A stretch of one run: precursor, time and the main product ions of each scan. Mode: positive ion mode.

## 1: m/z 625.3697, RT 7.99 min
#ProductMz	Int.
95.0788	10
113.0900	10
137.0517	9
168.0622	11
174.1403	11
223.1015	9
264.2672	63
265.2640	13
282.2844	10
329.1613	9
357.1100	9
389.1547	9
502.4892	10
520.5025	10
616.8734	22
622.0303	100
623.0291	24
623.3306	10

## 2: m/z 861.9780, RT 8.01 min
#ProductMz	Int.
131.0683	9
186.0752	17
204.0846	46
366.1416	29
367.1422	9
503.4935	9
507.2671	16
512.1975	16
520.5168	50
521.5126	19
603.5352	100
604.5379	37
605.5448	59
606.5517	8
700.5823	9
844.6322	13
845.6254	11
859.5248	9

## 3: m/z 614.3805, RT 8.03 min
#ProductMz	Int.
138.0507	98
139.0562	9
144.0594	11
168.0622	43
169.0646	7
186.0716	12
204.0836	46
205.0878	5
252.2690	6
264.2660	100
265.2706	19
282.2769	11
366.1370	31
367.1417	7
502.4963	27
503.5031	6
520.5046	55
521.5084	26

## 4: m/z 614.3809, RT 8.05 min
#ProductMz	Int.
126.0515	12
138.0515	79
139.0552	7
144.0645	8
168.0618	100
186.0738	22
204.0832	53
205.0845	9
264.2659	96
265.2662	10
265.2924	9
282.2780	14
366.1414	17
490.4924	7
502.4944	28
503.5007	9
520.5068	59
521.5080	27

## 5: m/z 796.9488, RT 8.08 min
#ProductMz	Int.
138.0476	16
168.0613	19
184.0702	59
185.0768	13
186.0704	10
204.0816	40
341.2896	8
366.1384	100
367.1405	28
520.5120	27
521.5031	11
606.5491	17
607.5540	18
608.5620	9
608.5868	9
682.5605	9
731.2734	12
794.6065	13

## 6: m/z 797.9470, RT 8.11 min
#ProductMz	Int.
138.0504	26
168.0645	31
184.0695	100
204.0829	39
205.0852	9
264.2679	8
363.2925	9
366.1363	100
367.1469	22
441.2098	9
520.5059	12
521.5113	14
570.2109	8
605.5483	10
606.5538	11
682.5647	12
731.2957	19
746.4075	10

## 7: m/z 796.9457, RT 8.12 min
#ProductMz	Int.
138.0498	16
168.0635	38
184.0692	100
185.0779	17
191.0468	10
204.0853	29
320.2627	8
366.1372	89
367.1459	9
520.4998	17
605.5482	18
608.5574	15
624.9432	8
682.5758	9
683.5655	13
731.2847	16
793.5923	12
794.5886	13

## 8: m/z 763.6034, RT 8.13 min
#ProductMz	Int.
124.9993	2
150.1327	2
164.0073	3
184.0701	100
185.0730	14
196.0637	2
264.2678	4
520.5237	3
577.5161	11
578.5270	8
720.4714	2

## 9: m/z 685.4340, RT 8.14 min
#ProductMz	Int.
137.0510	3
184.0694	9
184.0974	2
195.0786	2
196.0593	2
204.0801	2
225.0438	2
250.2478	2
264.2690	4
265.1329	2
279.1146	2
397.1744	2
496.2695	2
497.2669	3
538.1356	2
626.3912	3
665.3912	2
685.4338	100

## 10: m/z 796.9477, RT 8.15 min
#ProductMz	Int.
168.0587	16
169.0629	13
184.0709	100
185.0732	9
204.0849	18
223.1362	8
264.2697	11
366.1371	56
367.1314	10
508.3012	7
605.5524	9
606.5653	9
607.5506	22
608.5560	16
629.4337	8
719.7969	11
735.5182	10
777.5223	7

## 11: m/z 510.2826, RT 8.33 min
#ProductMz	Int.
103.0398	6
121.0966	6
123.0371	5
123.0760	7
124.9920	5
133.0989	5
182.0805	6
191.1021	4
256.2635	5
283.2624	14
367.1900	4
367.3257	4
368.1625	6
397.1566	6
453.2125	39
454.2120	8
507.6053	6
510.2831	100

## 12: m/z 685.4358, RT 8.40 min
#ProductMz	Int.
124.9999	2
184.0703	100
353.2646	10
354.2757	5
552.3304	4
553.3364	3
665.4548	3
685.4352	90

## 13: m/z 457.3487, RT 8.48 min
#ProductMz	Int.
98.9768	3
113.0532	3
135.0756	4
137.0492	4
140.0806	3
152.1115	3
175.1453	2
188.9988	3
197.0734	2
214.0131	3
231.0224	4
234.1198	4
264.9734	2
266.1237	3
297.2713	6
327.0291	3
415.3164	3
457.3490	100

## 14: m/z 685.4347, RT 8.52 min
#ProductMz	Int.
124.9950	1
184.0706	30
185.0721	1
207.9955	1
221.1111	1
253.1001	1
313.1636	1
345.1483	1
391.2471	1
495.2572	1
496.2644	1
497.2680	1
553.3295	2
608.3783	1
609.3922	2
665.4697	2
682.4228	1
685.4351	100

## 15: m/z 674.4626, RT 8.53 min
#ProductMz	Int.
81.0651	8
119.0860	8
133.0838	9
184.0701	100
184.1062	9
185.0747	11
209.0723	9
209.1851	8
262.1222	9
267.1189	18
296.1828	7
323.1863	23
324.1820	8
355.2233	7
377.2248	9
433.1887	18
461.3622	7
471.2332	8

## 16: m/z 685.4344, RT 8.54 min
#ProductMz	Int.
86.0907	1
124.9937	1
184.0704	38
441.2094	1
496.2685	3
497.2794	2
552.3322	2
553.3353	1
554.3313	1
608.3899	2
609.4078	2
685.4340	100

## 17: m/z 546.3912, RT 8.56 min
#ProductMz	Int.
91.0490	8
95.0802	7
119.0809	93
120.0853	10
129.0497	4
133.0630	10
135.0767	5
155.0065	14
262.2472	7
263.1266	17
374.3769	100
375.3808	24
376.3846	6
392.3867	39
393.3907	12
472.3531	6
528.3817	6
546.3895	12

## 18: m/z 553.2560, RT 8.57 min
#ProductMz	Int.
119.0782	15
153.1216	9
157.0661	9
223.0782	7
227.0220	7
251.1246	6
265.1425	6
275.0825	6
279.0804	8
285.0730	6
297.2802	7
340.3246	9
379.4078	8
419.1839	6
420.1822	7
495.2409	6
550.6351	7
553.2546	100

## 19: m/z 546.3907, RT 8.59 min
#ProductMz	Int.
77.0306	4
84.0771	4
98.9814	4
119.0803	29
120.0843	8
133.0587	6
155.0066	15
198.0468	3
263.1239	6
290.2788	4
374.3772	100
375.3809	24
376.3818	3
392.3877	36
393.3947	12
472.3534	9
528.3766	8
546.3861	12

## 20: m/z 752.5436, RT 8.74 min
#ProductMz	Int.
137.1324	8
146.9772	18
151.1445	10
157.0961	7
164.0057	9
184.0706	100
206.1988	8
337.2741	14
338.2698	15
339.2829	9
361.2710	36
363.2947	22
364.2743	10
387.2837	19
611.5322	8
664.4554	8
693.4551	12
695.4662	11

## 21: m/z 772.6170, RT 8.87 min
#ProductMz	Int.
146.9775	3
184.0697	100
185.0730	3
195.0015	7
264.2615	3
265.2717	3
282.2773	3
391.3369	2
604.5370	3
631.5643	12
632.5620	4
711.5278	4
726.5115	5
729.4838	3
768.5536	3
769.5447	5
770.5797	3
772.6214	6

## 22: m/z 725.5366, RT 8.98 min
#ProductMz	Int.
95.0798	9
135.1104	11
184.0738	29
339.2884	18
361.2711	49
364.2503	14
495.2588	15
542.4854	19
543.4924	16
551.3179	11
552.3246	11
608.3936	13
664.4628	15
666.4801	28
667.4888	16
685.4327	100
686.4360	57
687.4426	11

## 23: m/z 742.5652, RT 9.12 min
#ProductMz	Int.
111.1175	9
146.9816	7
184.0706	56
267.2679	7
341.3063	11
381.2971	39
382.3009	17
385.6841	6
542.4901	5
560.4092	6
561.4045	6
564.4286	7
601.5153	9
603.5444	6
605.5482	100
606.5519	7
682.4645	18
725.5755	7

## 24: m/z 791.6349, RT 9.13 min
#ProductMz	Int.
184.0706	100
185.0746	8
603.5352	2
605.5501	38
606.5513	15
607.5571	3
788.6205	3
791.6387	3

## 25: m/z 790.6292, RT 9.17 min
#ProductMz	Int.
184.0703	100
185.0726	6
603.5304	3
605.5491	23
606.5513	10
607.5589	2
788.6101	2
790.6246	5

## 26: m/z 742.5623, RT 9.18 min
#ProductMz	Int.
109.0956	10
135.1076	8
162.9509	24
164.0067	11
184.0686	51
203.1751	14
308.3237	8
339.2810	9
382.2415	8
463.2105	10
537.4810	9
542.4928	8
599.5381	8
601.5210	16
602.5151	9
605.5468	100
682.4557	8
726.5604	9

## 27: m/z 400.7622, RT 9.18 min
#ProductMz	Int.
139.1055	9
184.0689	100
185.0772	8
192.1716	14
208.0545	14
214.9731	10
224.0260	8
232.0587	9
256.0020	8
264.2631	8
301.1522	8
316.1506	10
320.1536	8
332.3171	9
352.6840	10
360.1726	8
380.3805	9
398.1958	9

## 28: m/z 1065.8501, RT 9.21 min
#ProductMz	Int.
184.0745	34
186.0805	6
399.1932	7
405.2536	7
685.5565	7
703.5748	100
703.6353	7
704.5845	43
705.5873	16
718.6547	7
725.5522	70
726.5510	18
727.5706	6
730.3386	5
882.5001	6
1036.6235	8
1055.6281	6

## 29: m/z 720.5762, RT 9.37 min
#ProductMz	Int.
131.0822	3
146.9783	10
171.1407	4
184.0717	100
185.0707	9
187.1488	3
203.1780	6
292.1528	4
339.2821	3
340.2968	4
361.2691	14
364.2653	9
495.2859	4
521.5300	4
542.4932	22
607.3913	7
663.4537	7
666.4810	22

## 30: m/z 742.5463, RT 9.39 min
#ProductMz	Int.
124.9968	6
146.9811	12
184.0714	73
186.0787	8
264.1723	5
265.1430	5
265.2498	6
266.2573	7
267.2729	12
339.2839	6
513.3847	6
542.5027	8
601.5297	11
602.5198	7
605.5502	100
606.5606	7
623.4961	5
682.4686	10

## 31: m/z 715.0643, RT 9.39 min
#ProductMz	Int.
98.9790	7
121.0950	6
184.0705	100
185.0683	10
249.0995	6
314.2748	7
339.1459	5
339.2821	11
339.3161	6
340.2896	11
575.4946	9
666.4850	11
667.4841	8
668.5010	11
703.5035	6
703.5803	16
704.5925	9
704.8757	6

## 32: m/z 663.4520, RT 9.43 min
#ProductMz	Int.
177.1101	7
184.0716	57
185.0779	6
310.2064	6
383.1284	13
413.2900	5
439.2018	33
440.2061	13
495.2643	100
496.2070	5
496.2679	35
497.2752	9
551.3312	73
552.3304	48
607.3927	38
608.4021	17
608.7321	5
663.4572	15

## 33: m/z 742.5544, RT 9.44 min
#ProductMz	Int.
122.0320	5
123.1130	6
184.0697	100
199.1288	5
255.1157	6
265.2487	19
267.2693	6
306.2757	6
308.2909	5
310.2959	6
558.4750	5
559.4902	7
599.4944	9
600.5020	10
601.5118	13
602.5234	9
605.5479	94
606.5508	15

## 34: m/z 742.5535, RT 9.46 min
#ProductMz	Int.
97.0946	6
99.0780	6
162.9529	6
184.0704	100
244.1644	7
265.2526	10
306.2807	6
359.3669	6
551.4968	8
558.4800	19
560.4973	6
599.4969	12
601.5162	16
602.5156	11
605.5464	74
666.4756	11
682.4654	9
685.4930	6

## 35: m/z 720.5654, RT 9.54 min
#ProductMz	Int.
124.9957	3
157.0992	3
171.1085	5
184.0701	100
184.1413	3
184.1618	3
189.1348	3
265.0995	3
266.2790	5
340.2895	4
361.2702	12
364.2808	4
542.4858	13
554.8735	3
576.5144	3
599.4724	3
663.4448	3
666.4816	8

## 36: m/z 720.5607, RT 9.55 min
#ProductMz	Int.
131.0819	3
146.9825	9
157.0942	3
184.0700	100
291.1396	4
359.2522	4
361.2711	16
361.3262	3
364.2577	7
364.3521	3
415.4356	3
440.2687	3
542.4991	16
542.5516	3
605.5556	4
607.3873	4
666.4803	10
718.5268	3

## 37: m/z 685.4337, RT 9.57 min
#ProductMz	Int.
155.0150	2
184.0724	14
262.0920	3
293.1637	2
385.2554	2
439.4033	2
481.4714	2
496.2274	2
496.2749	2
497.2621	3
552.3391	3
553.3262	5
608.4030	5
609.3903	2
665.4492	3
666.4531	2
683.4645	2
685.4348	100

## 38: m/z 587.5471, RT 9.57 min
#ProductMz	Int.
81.0702	4
97.0273	2
104.1048	2
123.0337	3
164.0060	4
171.1029	4
174.0568	2
181.0732	3
184.0731	6
274.2534	2
291.2335	2
336.2215	2
397.2195	3
425.2928	3
459.2748	3
471.2791	2
529.3643	11
587.5484	100

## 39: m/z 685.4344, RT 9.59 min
#ProductMz	Int.
113.0623	1
184.0744	2
203.1711	1
227.1265	2
279.1115	1
413.2154	1
481.4662	2
495.2660	2
496.2659	3
497.2685	2
552.3178	2
553.3350	3
608.3847	1
609.3932	2
627.4307	2
628.4415	1
665.4664	1
685.4343	100

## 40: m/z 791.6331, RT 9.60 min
#ProductMz	Int.
184.0701	100
185.0742	5
352.2840	3
603.5342	2
605.5497	25
606.5560	12
791.6292	3

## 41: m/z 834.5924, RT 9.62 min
#ProductMz	Int.
184.0702	30
185.0719	8
236.2343	45
237.2374	10
254.2453	5
264.2684	48
265.2701	8
282.2798	7
355.0637	5
361.2749	8
462.4549	6
474.4659	13
475.4682	8
492.4767	100
493.4802	23
816.5800	13
817.5841	12
818.5710	4

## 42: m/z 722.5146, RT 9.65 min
#ProductMz	Int.
86.0892	5
129.0522	4
135.1192	3
146.9773	7
184.0693	86
185.0731	10
279.2620	4
359.2545	6
360.2550	3
361.2719	28
362.2758	8
364.2683	8
520.5086	6
542.4887	77
543.4944	18
666.4837	100
667.4846	30
685.4391	3

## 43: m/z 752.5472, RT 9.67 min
#ProductMz	Int.
131.0916	6
164.0033	17
184.0720	100
185.0719	7
204.1874	5
337.2680	7
361.2728	29
365.2606	5
387.2854	16
388.2928	7
390.2758	11
455.2000	6
572.4766	8
691.4824	13
693.4782	8
695.4678	7
709.5164	8
709.5737	5

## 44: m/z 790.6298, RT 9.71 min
#ProductMz	Int.
124.9942	2
184.0704	100
185.0732	5
603.5356	2
605.5491	23
606.5526	11
607.5582	3
788.6226	2
790.6267	6

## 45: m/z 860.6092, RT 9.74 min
#ProductMz	Int.
115.0718	6
184.0702	39
185.0775	10
250.2519	9
262.2507	92
263.2549	11
280.2582	17
488.4864	9
489.4818	9
500.4842	23
501.4853	27
518.4933	100
519.4973	31
519.5461	7
520.4972	8
842.5993	21
843.6187	8
844.6031	7

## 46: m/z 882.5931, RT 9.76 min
#ProductMz	Int.
86.0901	8
137.0511	6
172.1330	6
184.0701	57
203.1732	8
221.1288	7
279.1476	7
347.1570	5
393.3043	7
432.1252	6
465.3222	6
468.3210	8
469.7916	6
590.4984	8
697.5192	5
813.6085	9
880.7209	6
882.5863	100

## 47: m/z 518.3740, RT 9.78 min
#ProductMz	Int.
109.0708	3
116.0723	3
173.0558	4
184.0738	3
249.0617	6
256.0055	3
279.1159	4
305.1306	27
306.1274	5
361.1914	100
362.1938	21
363.1903	5
380.2042	3
417.2552	33
418.2541	9
445.3150	3
473.3172	15
474.3211	10

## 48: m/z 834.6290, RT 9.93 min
#ProductMz	Int.
178.1230	8
184.0685	100
185.0778	18
239.0963	9
241.0893	18
299.0665	15
343.2819	7
355.0710	21
356.0731	11
361.2754	38
362.2768	10
430.0771	8
492.4761	8
503.1083	11
692.6041	8
747.4896	8
773.5100	8
776.5829	7

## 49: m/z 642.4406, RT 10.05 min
#ProductMz	Int.
104.0555	9
111.0401	9
119.0817	100
120.0888	7
129.0494	16
135.0730	7
143.0827	9
196.1296	9
311.1698	10
333.2031	7
339.2429	8
349.2019	9
357.2749	9
358.2683	8
450.2419	9
502.3899	6
581.4040	7
625.4100	16

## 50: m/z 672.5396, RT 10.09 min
#ProductMz	Int.
86.0901	5
104.1175	3
119.0875	4
121.0983	4
137.0921	4
163.1052	3
184.0704	100
185.0773	5
224.2515	4
228.1368	3
236.2325	16
237.2382	6
264.2672	26
265.2701	5
492.4786	15
493.4896	4
654.6255	3
655.5333	3

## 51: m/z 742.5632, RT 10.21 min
#ProductMz	Int.
86.0903	5
97.0576	5
110.0668	5
137.1365	5
146.9969	4
164.0032	4
184.0709	100
220.2112	6
231.1928	5
280.2600	5
319.2580	5
339.2826	7
368.3445	5
560.4760	5
601.5211	5
605.5534	60
740.5512	5
742.5735	14

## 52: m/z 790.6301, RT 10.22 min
#ProductMz	Int.
86.0901	2
184.0705	100
185.0727	7
603.5364	4
604.5347	2
605.5495	19
606.5563	12
607.5355	2

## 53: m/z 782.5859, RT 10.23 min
#ProductMz	Int.
93.0618	4
111.1116	5
184.0702	100
200.1331	5
207.9978	5
217.1962	5
337.2767	12
339.2858	13
361.2722	16
389.2988	21
392.2922	7
393.2967	5
598.4942	5
641.5936	10
721.4788	5
722.2565	6
780.5950	8
782.5790	9

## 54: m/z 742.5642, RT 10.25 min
#ProductMz	Int.
109.0961	4
146.9789	17
184.0700	100
185.0769	10
235.2126	4
285.2174	4
308.2965	5
339.2774	5
339.3071	4
395.2322	4
525.8487	4
599.5136	6
601.5405	4
605.5552	39
606.5684	4
683.4551	4
698.2858	4
742.5535	8

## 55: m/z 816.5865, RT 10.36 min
#ProductMz	Int.
133.0801	6
164.0101	7
184.0703	100
185.0709	10
208.0002	10
233.1680	7
339.2907	10
351.9096	12
452.2127	6
474.3643	6
612.5352	7
629.5513	17
633.5320	7
758.5208	12
812.6132	7
813.6866	7
814.6589	10
816.5911	16

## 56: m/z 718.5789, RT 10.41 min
#ProductMz	Int.
93.0616	5
151.1035	5
184.0707	100
256.2747	7
264.2640	18
265.2511	7
282.2823	17
298.2792	5
300.2893	24
318.2988	9
319.2940	5
520.4999	15
538.5176	39
539.5219	14
540.5275	5
556.5317	20
557.5421	5
605.5630	6

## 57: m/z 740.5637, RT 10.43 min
#ProductMz	Int.
86.0909	4
124.9991	2
146.9772	3
164.0050	2
184.0712	23
189.1052	2
227.1688	2
255.1105	2
339.2827	2
351.1176	2
371.1743	2
378.2757	2
409.1816	2
514.4593	2
602.5184	3
683.4591	2
737.5071	2
740.5658	100

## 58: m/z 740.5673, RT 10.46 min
#ProductMz	Int.
133.0930	2
139.0695	2
139.1093	2
146.9762	3
149.1280	4
184.0704	33
184.1066	2
223.1487	3
238.2173	2
239.0578	2
282.1554	2
339.3041	2
376.2197	2
397.1356	2
559.4634	3
603.5310	2
640.5916	2
740.5655	100

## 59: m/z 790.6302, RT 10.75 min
#ProductMz	Int.
86.0913	4
119.0792	3
164.0072	4
184.0705	100
185.0787	10
186.0818	4
337.2768	3
524.3766	4
603.4614	4
603.5367	7
605.5472	15
606.5552	7
647.5371	4
701.9857	4
731.5112	5
732.4963	4
734.5314	4
790.6221	6

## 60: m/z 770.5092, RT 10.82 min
#ProductMz	Int.
115.0710	8
119.0843	7
134.0247	8
146.9780	12
164.0054	25
184.0697	100
211.0900	7
231.2047	9
335.2470	8
441.2439	10
586.4883	10
605.5462	19
626.5214	15
627.5338	9
628.5391	9
727.4706	22
729.4873	8
767.6033	12

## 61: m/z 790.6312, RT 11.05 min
#ProductMz	Int.
86.0894	7
146.9768	11
164.0062	9
184.0705	100
184.1224	6
185.0807	6
195.1316	5
253.1074	5
277.1770	5
285.2772	4
290.1826	4
603.5403	6
605.5619	14
728.5394	4
730.5317	5
731.4888	5
788.6178	5
790.6265	7

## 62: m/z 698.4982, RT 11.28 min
#ProductMz	Int.
95.0796	6
117.0852	7
119.0824	40
124.9968	13
135.0811	10
146.0956	5
146.9743	5
184.0720	100
184.1190	6
227.1431	6
337.2705	12
339.2964	6
349.1895	6
420.2367	6
514.4501	7
522.5212	16
540.5500	10
639.4457	8

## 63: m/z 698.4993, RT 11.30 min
#ProductMz	Int.
107.0884	8
119.0804	100
123.0378	8
184.0706	90
193.0759	8
222.1815	8
257.2627	9
266.2787	14
279.2631	8
302.3092	11
307.0948	8
337.2748	20
338.2794	8
413.3049	8
522.5179	46
572.5222	9
638.4456	20
639.4527	10

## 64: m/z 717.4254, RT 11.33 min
#ProductMz	Int.
127.0723	5
139.0981	7
151.1039	5
164.9145	4
184.0693	29
194.1615	5
222.1118	6
227.1232	9
293.1298	5
337.1588	6
372.0782	5
393.1883	5
441.2167	9
497.2757	100
498.2781	27
499.2818	7
523.4796	5
717.4211	26

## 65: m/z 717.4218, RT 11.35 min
#ProductMz	Int.
124.0828	10
164.0017	12
178.1116	6
181.0827	6
184.0690	35
193.1529	9
228.1536	8
331.1487	6
363.1689	10
413.1741	6
425.3381	7
497.2795	100
498.2805	17
500.2832	6
518.0006	11
577.5542	8
630.4625	6
717.4170	32

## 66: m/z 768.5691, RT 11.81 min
#ProductMz	Int.
89.0525	5
119.0775	4
164.0118	11
171.1115	5
182.0294	3
184.0708	100
185.0763	8
339.2896	5
421.2701	4
461.3475	3
605.5368	5
627.4976	5
705.4789	4
706.4716	9
707.5142	4
709.5078	8
727.4574	8
766.5906	9

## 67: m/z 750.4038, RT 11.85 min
#ProductMz	Int.
146.9760	5
176.9974	3
184.0691	7
279.2705	4
364.2747	3
385.2783	5
387.2769	3
571.4606	4
605.5532	5
606.5457	7
607.5586	4
641.9423	3
695.4550	7
709.3762	100
710.3821	57
711.3776	66
712.3795	19
713.3887	5

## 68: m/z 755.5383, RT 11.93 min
#ProductMz	Int.
98.9811	5
133.0942	4
151.1566	4
184.0716	100
392.2968	5
549.4910	6
550.4944	4
571.4759	17
572.4713	8
573.4741	4
695.4528	11
696.4836	6
710.3902	13
711.3829	71
712.3786	48
713.4005	14
714.3708	5
755.5315	15

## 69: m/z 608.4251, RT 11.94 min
#ProductMz	Int.
122.0946	8
137.0542	8
184.9886	8
208.1109	9
223.0985	7
255.1177	13
264.1946	8
272.1136	8
275.1794	6
282.2791	12
293.1358	7
295.1216	9
307.1708	6
307.3145	6
403.3223	7
431.3561	7
434.3801	6
608.4265	100

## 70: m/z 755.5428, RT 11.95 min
#ProductMz	Int.
86.0939	8
146.9813	13
184.0717	100
185.0774	5
478.3367	4
549.4908	8
571.4745	19
695.4656	12
695.5079	6
696.4598	11
710.3989	12
711.3807	78
712.3824	47
713.3926	10
714.3769	4
721.4803	5
723.4875	4
755.5430	9

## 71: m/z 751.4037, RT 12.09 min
#ProductMz	Int.
86.0960	7
146.9743	6
184.0671	6
365.1854	6
385.2708	9
503.3622	6
549.4915	6
551.3851	7
571.4644	14
606.5662	13
611.5284	8
695.4530	9
696.6423	7
709.3802	100
710.3840	58
711.3817	48
712.3857	21
713.3907	7

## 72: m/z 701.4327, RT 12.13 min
#ProductMz	Int.
111.0800	8
133.0960	5
149.0961	7
184.0694	100
184.1087	7
270.1756	5
272.2796	6
299.0634	7
337.2801	5
339.2920	7
375.3246	5
459.4185	6
514.2226	6
643.4569	6
645.3679	47
646.3724	31
647.3725	14
699.5912	5

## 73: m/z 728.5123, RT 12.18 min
#ProductMz	Int.
109.0952	9
123.1058	9
146.9771	45
184.0693	100
193.0781	15
223.0872	9
264.2793	16
339.2847	15
363.2805	9
478.3161	9
523.4661	18
544.5004	9
545.4426	8
668.4885	13
669.4473	33
670.4539	17
725.5477	9
728.5146	33

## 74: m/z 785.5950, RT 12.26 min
#ProductMz	Int.
86.0899	5
104.1023	6
146.9780	15
184.0708	100
248.1502	5
296.1130	5
321.1249	4
576.4994	6
598.4826	7
599.4840	7
722.4657	4
723.4918	6
729.4734	6
781.5543	9
782.5591	10
782.5975	10
783.5553	10
785.5986	5

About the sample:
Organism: Homo sapiens
Instrument: maXis
Study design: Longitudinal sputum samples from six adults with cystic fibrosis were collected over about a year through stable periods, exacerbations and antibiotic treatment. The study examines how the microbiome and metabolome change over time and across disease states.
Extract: ethyl acetate and methanol
Clinical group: cystic fibrosis
Material: sputum
Method: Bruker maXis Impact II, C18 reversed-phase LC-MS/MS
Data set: Longitudinal CF Sputum Samples
